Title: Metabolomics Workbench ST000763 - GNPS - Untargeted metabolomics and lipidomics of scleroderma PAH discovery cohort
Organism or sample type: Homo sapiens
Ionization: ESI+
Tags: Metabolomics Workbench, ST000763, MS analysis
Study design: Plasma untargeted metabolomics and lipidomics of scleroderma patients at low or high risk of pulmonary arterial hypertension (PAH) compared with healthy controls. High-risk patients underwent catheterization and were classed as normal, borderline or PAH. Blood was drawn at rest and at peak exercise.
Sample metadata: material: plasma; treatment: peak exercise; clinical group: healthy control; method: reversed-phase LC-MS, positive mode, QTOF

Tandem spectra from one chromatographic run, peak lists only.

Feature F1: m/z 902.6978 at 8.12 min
184.072 [15.0]
815.696 [70.0]
843.607 [3.4]
844.671 [2.4]
902.693 [100.0]

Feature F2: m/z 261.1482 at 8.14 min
88.117 [11.5]
98.975 [100.0]
99.977 [18.4]
140.004 [36.2]
140.961 [3.6]
141.007 [29.1]
158.998 [7.7]
159.032 [15.4]
160.007 [23.2]
200.059 [26.0]
219.113 [18.1]
220.099 [18.1]
244.196 [19.1]
261.152 [9.9]

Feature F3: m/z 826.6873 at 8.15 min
184.073 [21.9]
654.617 [9.4]
778.604 [25.8]
779.603 [2.0]
815.699 [100.0]
816.696 [8.0]

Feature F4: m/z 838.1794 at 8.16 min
654.612 [66.6]
655.618 [42.6]
778.604 [100.0]
779.610 [99.0]
838.180 [42.3]

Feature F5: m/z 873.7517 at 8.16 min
184.073 [12.5]
815.697 [100.0]
873.747 [28.2]

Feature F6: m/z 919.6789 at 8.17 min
654.613 [6.4]
778.599 [14.2]
818.703 [1.6]
837.678 [63.3]
838.677 [2.1]
860.599 [2.3]
904.721 [1.3]
919.679 [100.0]

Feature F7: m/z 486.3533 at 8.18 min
59.063 [3.9]
60.070 [1.5]
88.113 [43.6]
264.271 [1.4]
399.233 [1.7]
399.251 [3.0]
418.321 [7.9]
418.817 [2.3]
427.325 [26.0]
427.821 [2.1]
456.343 [4.1]
457.347 [2.3]
469.401 [2.3]
486.352 [100.0]

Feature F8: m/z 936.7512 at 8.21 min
184.072 [7.4]
792.586 [2.1]
792.627 [5.8]
835.612 [2.3]
835.650 [3.1]
838.675 [5.1]
851.685 [59.7]
854.604 [3.0]
873.586 [4.4]
878.609 [3.0]
878.696 [100.0]
892.599 [2.2]

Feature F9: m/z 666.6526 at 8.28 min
59.065 [30.8]
263.245 [15.5]
282.285 [9.5]
300.288 [18.1]
339.294 [14.4]
367.316 [12.5]
369.294 [15.0]
369.350 [79.4]
630.621 [33.9]
631.534 [48.5]
631.563 [42.6]
648.623 [100.0]
648.646 [40.2]
649.555 [10.0]

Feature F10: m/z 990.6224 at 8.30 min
600.477 [2.0]
647.661 [2.2]
648.643 [3.1]
834.666 [2.0]
840.688 [2.3]
852.702 [2.3]
903.461 [2.5]
903.513 [4.7]
903.702 [3.4]
905.630 [2.4]
930.634 [4.7]
930.671 [5.3]
972.751 [6.7]
990.612 [100.0]

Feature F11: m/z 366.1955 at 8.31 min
88.114 [54.0]
181.058 [2.2]
201.047 [11.5]
223.108 [5.6]
279.094 [100.0]
282.187 [3.7]
283.178 [3.1]
331.245 [3.3]
349.302 [3.0]
366.200 [38.1]

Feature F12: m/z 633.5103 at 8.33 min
252.272 [2.0]
253.269 [1.3]
264.268 [20.0]
265.272 [15.5]
282.281 [4.1]
283.281 [2.5]
405.297 [1.0]
411.347 [1.2]
439.367 [0.9]
467.395 [1.0]
603.628 [2.2]
615.619 [10.2]
631.626 [0.7]
633.507 [100.0]

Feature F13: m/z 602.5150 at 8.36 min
88.114 [40.7]
370.357 [1.7]
384.318 [1.1]
385.323 [2.6]
602.519 [100.0]

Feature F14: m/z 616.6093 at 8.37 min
102.128 [6.6]
248.243 [8.6]
262.254 [32.7]
280.258 [6.8]
313.273 [9.9]
314.277 [22.6]
328.291 [11.6]
329.301 [6.7]
342.309 [11.2]
343.311 [7.9]
581.540 [100.0]
598.573 [11.6]
598.595 [12.7]
599.549 [8.7]

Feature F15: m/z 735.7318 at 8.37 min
88.114 [18.1]
102.130 [2.3]
185.081 [1.0]
264.271 [1.8]
435.346 [0.7]
455.309 [0.7]
457.319 [1.7]
600.603 [0.8]
612.592 [0.8]
612.611 [0.9]
630.616 [6.6]
636.636 [2.5]
648.626 [6.9]
735.734 [100.0]

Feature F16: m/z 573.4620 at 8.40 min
59.063 [23.3]
101.109 [0.5]
182.194 [2.4]
268.026 [0.9]
313.281 [3.8]
430.374 [3.1]
430.398 [1.6]
538.332 [3.7]
538.484 [1.8]
538.527 [2.5]
573.466 [100.0]

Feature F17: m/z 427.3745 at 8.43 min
71.091 [16.1]
88.115 [19.2]
102.129 [8.3]
139.110 [31.0]
185.117 [100.0]
203.123 [3.9]
297.242 [9.4]
340.219 [15.1]
369.203 [5.2]

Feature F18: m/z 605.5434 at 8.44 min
236.237 [17.9]
237.241 [10.8]
250.253 [6.6]
251.255 [5.2]
252.266 [6.9]
253.274 [8.1]
264.268 [100.0]
265.271 [91.5]
279.115 [4.5]
282.279 [12.4]
283.282 [13.1]
575.590 [10.8]
587.596 [45.1]
605.541 [44.4]

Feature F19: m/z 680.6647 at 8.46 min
59.063 [11.7]
381.298 [8.7]
383.313 [9.4]
407.317 [2.4]
435.343 [6.2]
463.378 [1.6]
519.435 [1.7]
547.466 [4.3]
575.501 [2.2]
603.527 [3.1]
604.599 [2.9]
607.384 [3.2]
663.453 [11.9]
680.663 [100.0]

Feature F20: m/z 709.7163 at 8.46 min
88.114 [32.5]
236.238 [1.6]
264.267 [1.4]
586.601 [0.7]
604.598 [17.7]
622.609 [7.9]
632.649 [0.7]
709.715 [100.0]

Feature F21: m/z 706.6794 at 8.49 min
59.063 [10.1]
409.334 [21.5]
411.348 [12.0]
435.347 [5.0]
463.378 [11.6]
489.396 [16.9]
491.409 [7.1]
517.426 [17.5]
519.440 [12.0]
573.491 [5.5]
629.536 [3.7]
630.615 [4.0]
689.560 [6.1]
706.679 [100.0]

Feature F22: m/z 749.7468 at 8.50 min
101.112 [0.9]
102.129 [26.3]
262.248 [2.1]
264.259 [1.2]
430.329 [2.0]
461.301 [1.5]
630.615 [8.9]
631.612 [2.2]
632.629 [7.8]
637.479 [8.3]
648.624 [4.4]
649.630 [1.0]
650.628 [2.2]
749.744 [100.0]

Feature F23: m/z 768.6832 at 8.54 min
88.113 [19.2]
184.075 [4.5]
282.277 [5.4]
283.283 [1.9]
308.294 [2.1]
389.296 [4.2]
514.347 [2.3]
579.531 [6.2]
627.539 [8.9]
670.614 [2.3]
686.629 [2.9]
708.536 [1.8]
751.505 [2.4]
768.685 [100.0]

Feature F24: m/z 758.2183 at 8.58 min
147.067 [1.3]
184.073 [9.7]
207.031 [1.4]
221.083 [2.5]
281.050 [12.1]
295.105 [0.7]
326.964 [1.0]
341.017 [5.2]
355.070 [4.7]
415.036 [3.3]
429.087 [6.9]
503.106 [9.6]
673.626 [1.0]
758.219 [100.0]

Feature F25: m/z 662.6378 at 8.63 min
264.268 [18.8]
278.285 [11.1]
282.280 [3.2]
440.379 [2.6]
626.622 [9.8]
644.634 [100.0]
662.638 [40.6]

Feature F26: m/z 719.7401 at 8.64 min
88.113 [26.7]
282.276 [10.2]
283.283 [11.6]
339.291 [10.2]
340.291 [11.9]
589.451 [7.6]
600.606 [26.4]
604.533 [8.8]
618.614 [100.0]
632.626 [16.5]
632.641 [5.6]
659.611 [26.9]
701.529 [9.5]
702.593 [15.4]

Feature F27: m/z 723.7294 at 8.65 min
88.113 [36.8]
264.269 [3.2]
282.280 [0.9]
369.351 [1.6]
370.355 [1.9]
600.611 [1.8]
618.618 [22.5]
624.623 [0.7]
636.628 [8.8]
706.499 [1.0]
723.732 [100.0]

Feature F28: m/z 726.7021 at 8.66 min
59.063 [8.3]
88.113 [100.0]
89.115 [5.9]
102.128 [2.9]
165.091 [4.3]
310.303 [3.8]
495.441 [5.7]
620.615 [5.7]
621.633 [7.7]
658.609 [9.8]
668.610 [3.5]
682.583 [4.9]
709.616 [17.2]
724.307 [3.0]

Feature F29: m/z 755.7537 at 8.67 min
74.100 [1.0]
88.113 [18.2]
365.138 [1.9]
452.530 [1.6]
453.514 [1.7]
611.878 [5.0]
650.646 [5.5]
668.650 [15.6]
670.612 [4.2]
673.638 [2.4]
695.520 [1.9]
720.652 [1.1]
753.357 [1.1]
755.760 [100.0]

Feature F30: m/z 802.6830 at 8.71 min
88.113 [8.0]
184.073 [6.0]
219.173 [3.8]
220.180 [2.1]
491.412 [3.7]
573.491 [1.8]
599.505 [2.3]
659.616 [4.6]
701.546 [4.6]
715.458 [1.5]
717.531 [1.6]
785.542 [1.7]
785.637 [1.9]
802.682 [100.0]

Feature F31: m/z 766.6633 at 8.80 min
88.113 [10.5]
102.129 [9.6]
184.073 [2.9]
282.279 [4.8]
308.294 [6.0]
310.311 [3.8]
361.272 [3.5]
387.288 [2.7]
581.539 [7.3]
625.523 [2.1]
684.628 [3.8]
706.495 [1.8]
706.522 [2.5]
766.674 [100.0]

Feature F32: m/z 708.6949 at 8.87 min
59.064 [17.7]
409.331 [5.5]
411.346 [10.6]
435.345 [4.5]
437.364 [1.6]
463.378 [5.2]
491.409 [3.0]
519.438 [2.2]
547.472 [4.0]
575.502 [4.9]
603.534 [1.5]
632.633 [5.8]
650.642 [1.4]
708.692 [100.0]

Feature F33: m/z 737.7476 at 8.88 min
88.113 [65.8]
264.268 [8.4]
614.620 [3.9]
632.632 [51.3]
650.644 [21.7]
735.389 [1.7]
737.745 [100.0]

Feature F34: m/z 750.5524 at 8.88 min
88.114 [5.5]
101.109 [2.4]
264.268 [13.1]
265.272 [7.6]
282.279 [2.1]
614.626 [2.1]
615.626 [8.0]
632.631 [16.6]
633.635 [100.0]
650.642 [6.5]
651.644 [37.6]
709.375 [2.4]
750.555 [76.6]

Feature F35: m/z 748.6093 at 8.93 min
88.112 [2.0]
102.130 [1.7]
184.074 [1.2]
282.286 [1.2]
341.104 [0.8]
369.348 [2.9]
432.352 [11.2]
492.421 [1.6]
629.528 [1.8]
633.592 [0.9]
648.470 [1.5]
649.462 [1.5]
671.588 [1.6]
748.613 [100.0]

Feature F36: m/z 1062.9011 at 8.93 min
184.074 [2.3]
308.293 [3.0]
309.295 [2.1]
413.265 [12.5]
640.566 [3.2]
672.624 [100.0]
1045.803 [4.2]
1045.835 [11.5]
1062.899 [43.1]

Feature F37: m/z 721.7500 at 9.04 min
59.063 [17.1]
88.113 [21.8]
451.221 [34.8]
580.535 [28.6]
606.554 [16.2]
622.634 [7.1]
634.627 [5.7]
634.656 [13.2]
653.634 [8.5]
653.679 [4.9]
686.616 [10.1]
686.642 [11.5]
703.667 [4.9]
721.761 [100.0]

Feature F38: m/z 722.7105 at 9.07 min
59.063 [7.4]
423.350 [5.8]
425.362 [19.3]
435.352 [2.7]
449.364 [13.6]
463.376 [5.5]
465.392 [2.9]
521.456 [3.3]
533.469 [2.8]
561.483 [4.6]
575.501 [17.5]
607.569 [5.2]
646.648 [3.7]
722.713 [100.0]

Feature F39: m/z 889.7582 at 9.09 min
572.475 [7.0]
576.510 [4.8]
577.517 [3.4]
578.517 [4.2]
590.483 [2.8]
591.490 [4.3]
592.492 [5.3]
597.491 [4.4]
598.490 [8.7]
602.526 [4.7]
836.723 [3.0]
854.730 [92.7]
872.729 [4.0]
889.762 [100.0]

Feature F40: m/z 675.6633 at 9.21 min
281.284 [3.0]
360.351 [37.5]
638.586 [4.2]
640.626 [100.0]
641.688 [6.8]
642.088 [7.7]
642.299 [8.5]
642.473 [18.2]
642.667 [29.5]
642.883 [5.8]
658.637 [7.7]
675.664 [8.9]

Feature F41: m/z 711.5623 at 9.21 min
343.225 [5.4]
411.348 [17.6]
412.352 [21.8]
437.362 [13.9]
438.365 [28.5]
440.380 [1.6]
465.397 [1.6]
466.401 [1.8]
524.470 [3.3]
550.491 [2.2]
577.518 [2.8]
578.522 [21.3]
694.616 [1.9]
711.572 [100.0]

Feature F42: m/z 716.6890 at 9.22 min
59.063 [27.4]
716.691 [100.0]

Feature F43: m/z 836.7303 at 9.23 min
521.453 [7.6]
523.465 [3.3]
537.451 [18.1]
549.486 [11.5]
551.500 [8.8]
563.466 [22.1]
565.481 [3.6]
577.520 [3.6]
591.498 [12.6]
597.496 [3.1]
619.523 [3.4]
819.646 [2.9]
819.702 [8.7]
836.726 [100.0]

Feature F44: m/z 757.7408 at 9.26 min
55.060 [0.8]
83.089 [1.1]
100.113 [23.2]
147.066 [0.6]
281.049 [2.1]
282.279 [0.9]
337.240 [3.9]
338.249 [4.1]
341.031 [1.7]
415.038 [0.5]
429.084 [0.7]
696.577 [1.0]
697.584 [16.0]
757.741 [100.0]

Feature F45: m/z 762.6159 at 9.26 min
463.378 [64.6]
465.393 [100.0]
467.409 [10.7]
489.393 [10.2]
491.408 [27.2]
517.424 [15.5]
519.438 [14.3]
545.456 [22.5]
547.470 [13.3]
573.485 [28.4]
575.502 [12.0]
601.517 [68.6]
680.617 [25.4]
745.631 [19.0]

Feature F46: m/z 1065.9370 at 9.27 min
149.025 [13.0]
279.160 [13.7]
310.299 [5.9]
310.317 [6.3]
311.313 [11.1]
391.285 [100.0]
640.627 [68.6]
658.638 [11.5]
675.662 [31.4]
895.750 [26.7]
1005.664 [5.7]
1048.837 [5.8]
1048.871 [24.1]
1065.923 [25.7]

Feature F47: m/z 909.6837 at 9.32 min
88.113 [5.5]
355.071 [4.5]
356.071 [4.8]
357.067 [4.5]
430.088 [6.2]
431.085 [7.1]
597.486 [49.3]
598.490 [100.0]
599.502 [35.6]
600.506 [75.1]
612.467 [8.1]
614.484 [4.4]
874.700 [5.3]
892.711 [54.0]

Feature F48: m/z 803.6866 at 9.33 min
59.063 [5.1]
413.266 [100.0]
743.453 [4.4]
803.681 [74.4]

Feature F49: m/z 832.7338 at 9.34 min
59.066 [0.5]
88.114 [13.4]
281.047 [0.5]
355.079 [0.5]
521.457 [14.7]
547.472 [1.8]
549.493 [1.0]
573.488 [2.2]
575.503 [4.6]
601.522 [4.7]
603.538 [3.3]
815.678 [3.3]
832.729 [100.0]

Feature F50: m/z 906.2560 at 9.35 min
207.035 [0.9]
221.084 [2.6]
266.997 [1.0]
281.048 [2.8]
295.108 [1.4]
341.017 [3.7]
355.068 [10.8]
400.986 [0.9]
415.032 [1.1]
429.089 [14.6]
503.105 [1.9]
889.239 [1.1]
893.724 [1.1]
906.259 [100.0]

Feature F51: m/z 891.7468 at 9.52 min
572.475 [8.9]
576.509 [7.4]
577.517 [44.8]
578.521 [84.6]
591.496 [36.3]
592.500 [68.5]
594.516 [7.5]
596.473 [10.8]
598.491 [9.0]
603.532 [5.5]
604.536 [10.7]
617.512 [45.0]
618.516 [100.0]
874.752 [60.6]

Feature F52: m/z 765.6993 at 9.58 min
464.381 [9.9]
465.393 [33.2]
466.397 [55.0]
467.409 [55.8]
468.413 [82.7]
491.408 [54.8]
492.412 [100.0]
520.442 [12.5]
548.474 [12.7]
550.490 [12.2]
575.502 [25.1]
576.506 [84.9]
578.520 [33.8]
604.534 [27.1]

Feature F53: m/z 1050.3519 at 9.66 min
88.113 [32.1]
184.073 [49.5]
185.081 [5.3]
770.636 [5.4]
821.642 [3.8]
821.683 [7.5]
822.661 [32.2]
822.701 [8.4]
897.705 [14.7]
937.575 [8.0]
965.761 [2.0]
988.615 [2.1]
1015.834 [8.3]
1050.354 [100.0]

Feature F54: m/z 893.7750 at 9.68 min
261.221 [5.3]
337.273 [7.9]
338.275 [4.5]
572.474 [6.3]
594.454 [6.7]
595.472 [27.2]
596.476 [53.5]
597.488 [49.2]
598.491 [100.0]
599.504 [19.3]
600.505 [39.8]
620.528 [8.8]
858.705 [11.2]
876.714 [80.1]

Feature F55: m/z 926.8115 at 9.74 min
100.112 [0.8]
102.129 [15.7]
597.481 [0.6]
908.822 [0.8]
909.693 [1.7]
923.765 [0.5]
923.855 [0.8]
926.807 [100.0]

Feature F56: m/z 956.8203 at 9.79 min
88.113 [2.9]
635.505 [6.5]
871.684 [3.7]
873.660 [3.4]
873.701 [5.2]
874.694 [100.0]
876.633 [2.5]
898.697 [6.1]
939.765 [2.3]

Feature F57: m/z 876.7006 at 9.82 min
100.112 [2.4]
102.128 [100.0]
603.524 [3.6]
620.463 [2.7]
873.682 [4.0]
876.694 [73.2]

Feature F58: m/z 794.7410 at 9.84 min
493.422 [27.5]
494.428 [56.1]
495.435 [86.8]
496.445 [100.0]
497.447 [96.7]
519.442 [22.4]
520.445 [74.7]
521.449 [81.2]
548.475 [47.4]
549.479 [64.1]
576.505 [48.5]
577.510 [90.1]
579.524 [19.0]
605.540 [38.2]

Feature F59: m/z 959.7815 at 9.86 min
59.064 [5.0]
88.114 [1.8]
597.496 [2.1]
823.688 [1.7]
827.665 [2.6]
874.692 [67.3]
877.730 [1.7]
899.677 [51.6]
900.670 [3.6]
901.716 [15.7]
923.700 [3.4]
923.742 [3.1]
956.711 [1.4]
959.773 [100.0]

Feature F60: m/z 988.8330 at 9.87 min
88.113 [13.9]
599.493 [0.7]
823.686 [0.7]
824.679 [4.9]
903.724 [2.5]
905.524 [0.7]
907.521 [3.4]
907.548 [1.4]
925.544 [0.8]
953.613 [2.1]
953.834 [0.7]
971.627 [1.8]
971.662 [0.9]
988.847 [100.0]

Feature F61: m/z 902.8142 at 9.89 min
100.114 [1.1]
102.129 [35.5]
547.478 [0.8]
575.510 [1.0]
601.527 [1.3]
603.537 [1.8]
623.484 [0.9]
624.485 [0.8]
861.717 [0.7]
884.847 [1.0]
885.686 [0.8]
885.715 [2.1]
902.808 [100.0]

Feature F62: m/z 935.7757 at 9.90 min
59.063 [4.5]
847.983 [1.1]
849.682 [1.4]
850.700 [54.0]
918.821 [1.2]
935.777 [100.0]

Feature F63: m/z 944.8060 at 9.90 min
203.180 [6.0]
269.227 [6.9]
287.238 [6.6]
337.275 [17.4]
361.274 [3.5]
597.487 [10.2]
599.503 [51.0]
621.488 [4.5]
623.503 [100.0]
625.519 [11.4]
645.487 [5.9]
647.502 [32.5]
649.519 [8.7]
927.744 [36.7]

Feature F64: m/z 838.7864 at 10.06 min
88.113 [23.7]
551.502 [2.7]
558.452 [1.1]
579.534 [1.1]
582.459 [1.8]
761.505 [3.4]
761.529 [1.0]
773.541 [3.3]
791.562 [2.9]
838.779 [100.0]

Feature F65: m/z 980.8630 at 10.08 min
60.083 [0.5]
100.112 [0.8]
102.128 [22.0]
291.230 [0.5]
655.485 [0.9]
963.722 [7.3]
980.859 [100.0]

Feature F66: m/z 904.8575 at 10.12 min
74.098 [4.3]
102.129 [100.0]
886.848 [2.6]

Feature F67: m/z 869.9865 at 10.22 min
88.113 [24.9]
89.121 [9.0]
102.127 [4.8]
252.266 [15.1]
264.263 [11.6]
571.476 [11.4]
572.588 [5.7]
574.608 [11.4]
782.570 [100.0]

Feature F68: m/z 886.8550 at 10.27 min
263.238 [5.0]
573.486 [2.6]
575.500 [2.6]
587.502 [78.9]
589.517 [100.0]
591.533 [12.5]
599.503 [58.5]
601.518 [75.6]
603.533 [7.0]
613.517 [2.7]
615.533 [3.6]
851.748 [6.4]
869.758 [53.4]
883.951 [2.9]

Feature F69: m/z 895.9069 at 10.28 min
88.113 [100.0]
89.116 [28.5]
591.826 [5.6]
592.830 [7.4]
593.842 [6.4]
594.844 [4.6]
598.493 [5.8]
598.592 [5.5]
599.503 [4.8]
600.505 [5.0]
827.709 [22.7]
830.660 [11.1]
860.708 [9.7]
878.731 [12.2]

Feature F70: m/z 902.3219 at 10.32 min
578.521 [52.6]
579.521 [82.1]
580.526 [86.4]
597.863 [45.4]
601.519 [34.0]
602.522 [49.7]
603.523 [31.0]
604.543 [24.9]
613.887 [25.1]
627.531 [20.8]
628.528 [26.4]
884.777 [31.0]
885.773 [28.2]
902.319 [100.0]

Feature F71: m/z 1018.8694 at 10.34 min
88.113 [12.6]
550.500 [2.4]
552.503 [2.0]
575.518 [2.3]
576.506 [8.8]
854.721 [10.3]
958.735 [12.8]
959.691 [4.6]
959.725 [2.7]
1000.676 [1.7]
1000.756 [1.6]
1001.706 [32.1]
1001.808 [2.4]
1018.873 [100.0]

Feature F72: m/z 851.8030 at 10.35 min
549.483 [6.6]
550.486 [16.8]
551.494 [31.9]
552.503 [48.0]
553.509 [54.9]
554.512 [40.6]
575.503 [11.5]
576.507 [50.1]
577.510 [100.0]
578.513 [85.7]
579.523 [11.2]
580.528 [9.8]
605.540 [9.8]
606.541 [10.1]

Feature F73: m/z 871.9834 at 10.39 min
572.475 [38.2]
572.556 [19.1]
573.488 [48.7]
574.491 [100.0]
574.597 [25.8]
575.511 [47.9]
576.488 [47.0]
576.516 [50.8]
597.484 [31.7]
598.500 [51.7]
784.579 [26.8]
854.706 [26.8]
854.745 [44.3]
854.823 [28.0]

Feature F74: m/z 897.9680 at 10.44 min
369.349 [17.7]
575.499 [23.6]
576.501 [14.8]
576.521 [18.4]
597.489 [25.0]
598.500 [25.2]
598.588 [18.4]
599.491 [36.9]
600.506 [100.0]
600.605 [35.8]
601.511 [34.2]
602.510 [22.0]
617.630 [18.0]
880.742 [61.0]

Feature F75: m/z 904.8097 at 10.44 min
600.504 [1.2]
601.512 [4.7]
602.515 [7.8]
603.522 [10.6]
604.528 [12.0]
605.535 [13.8]
606.542 [9.9]
607.547 [7.0]
608.560 [1.5]
630.545 [1.4]
631.551 [1.0]
869.773 [1.1]
887.784 [9.1]
904.811 [100.0]

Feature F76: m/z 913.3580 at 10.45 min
264.267 [17.2]
591.535 [49.6]
592.537 [52.3]
608.857 [93.1]
609.866 [100.0]
610.869 [89.0]
611.879 [55.4]
612.886 [36.5]
613.888 [14.0]
614.623 [12.6]
626.515 [14.3]
894.865 [55.9]
895.862 [55.2]
905.750 [18.8]

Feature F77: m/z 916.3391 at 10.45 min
610.871 [3.6]
611.877 [39.8]
612.884 [34.8]
613.889 [14.7]
614.892 [1.8]
916.338 [100.0]

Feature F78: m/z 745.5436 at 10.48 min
147.116 [1.2]
149.133 [0.9]
161.134 [1.1]
243.207 [1.0]
247.242 [0.9]
273.260 [0.7]
317.179 [31.7]
369.351 [15.4]
377.200 [4.5]
604.524 [0.8]
745.543 [100.0]

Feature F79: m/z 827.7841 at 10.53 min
369.352 [1.3]
524.474 [2.8]
525.479 [6.9]
526.477 [3.7]
551.497 [3.6]
551.518 [1.3]
552.507 [21.5]
553.506 [39.7]
554.512 [33.1]
580.522 [1.4]
580.545 [1.5]
581.538 [5.0]
582.547 [3.4]
827.778 [100.0]

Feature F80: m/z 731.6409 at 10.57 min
57.070 [0.5]
59.063 [19.7]
184.070 [16.5]
384.376 [4.2]
410.385 [7.3]
731.640 [100.0]

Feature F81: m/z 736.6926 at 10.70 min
88.077 [4.2]
88.113 [74.8]
179.002 [2.9]
368.160 [1.9]
369.342 [2.0]
431.287 [6.6]
683.565 [4.5]
701.546 [4.3]
701.575 [12.8]
719.578 [2.1]
736.692 [100.0]

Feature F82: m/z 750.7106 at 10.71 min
60.048 [4.5]
88.113 [44.5]
100.114 [13.2]
102.093 [80.1]
102.129 [100.0]
319.195 [8.7]
361.280 [3.7]
369.350 [40.3]
382.188 [3.3]
470.439 [19.2]
715.564 [3.9]
715.603 [3.7]

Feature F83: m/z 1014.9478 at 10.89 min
88.117 [2.5]
102.128 [14.1]
579.543 [4.8]
717.631 [3.5]
733.730 [2.7]
809.338 [1.9]
847.534 [1.9]
871.770 [20.6]
871.801 [4.9]
997.010 [4.2]
997.848 [4.2]
997.866 [5.2]
1011.735 [9.4]
1014.950 [100.0]

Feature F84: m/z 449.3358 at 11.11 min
59.062 [30.5]
84.084 [1.1]
88.115 [1.9]
102.128 [8.8]
223.069 [2.4]
348.330 [2.2]
449.339 [100.0]

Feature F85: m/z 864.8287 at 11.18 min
563.539 [14.2]
565.554 [65.1]
577.519 [15.7]
579.534 [3.2]
591.571 [88.9]
593.590 [4.4]
605.547 [2.3]
619.601 [2.5]
847.810 [17.3]
864.834 [100.0]

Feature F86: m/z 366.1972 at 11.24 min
88.113 [65.9]
102.128 [2.1]
201.046 [9.2]
279.094 [100.0]
282.187 [2.6]
283.139 [2.2]
331.246 [3.7]
349.262 [2.7]
366.197 [29.4]

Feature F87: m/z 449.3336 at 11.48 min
59.063 [100.0]
88.112 [3.7]
102.128 [15.5]
366.196 [3.4]
366.217 [3.6]

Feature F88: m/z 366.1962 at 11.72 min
88.113 [71.3]
201.046 [10.2]
223.109 [2.7]
265.128 [2.0]
279.092 [100.0]
331.254 [3.6]
366.198 [31.2]

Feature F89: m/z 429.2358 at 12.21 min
88.113 [7.4]
89.117 [1.7]
102.129 [7.8]
103.131 [2.9]
163.112 [2.7]
165.091 [18.6]
177.090 [1.6]
191.107 [2.3]
205.123 [1.9]
369.127 [1.2]
371.162 [1.3]
383.330 [4.7]
411.354 [1.2]
429.240 [100.0]

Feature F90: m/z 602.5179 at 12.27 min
88.113 [40.5]
385.317 [1.0]
525.206 [2.5]
602.516 [100.0]

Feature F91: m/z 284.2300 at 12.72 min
88.113 [100.0]
102.128 [4.6]
114.962 [3.4]
183.111 [4.2]
197.129 [9.7]
199.180 [12.6]
201.160 [4.4]
224.027 [3.0]
225.122 [4.3]
239.147 [4.9]
242.149 [4.2]
249.186 [3.5]
267.147 [10.0]
284.232 [57.9]
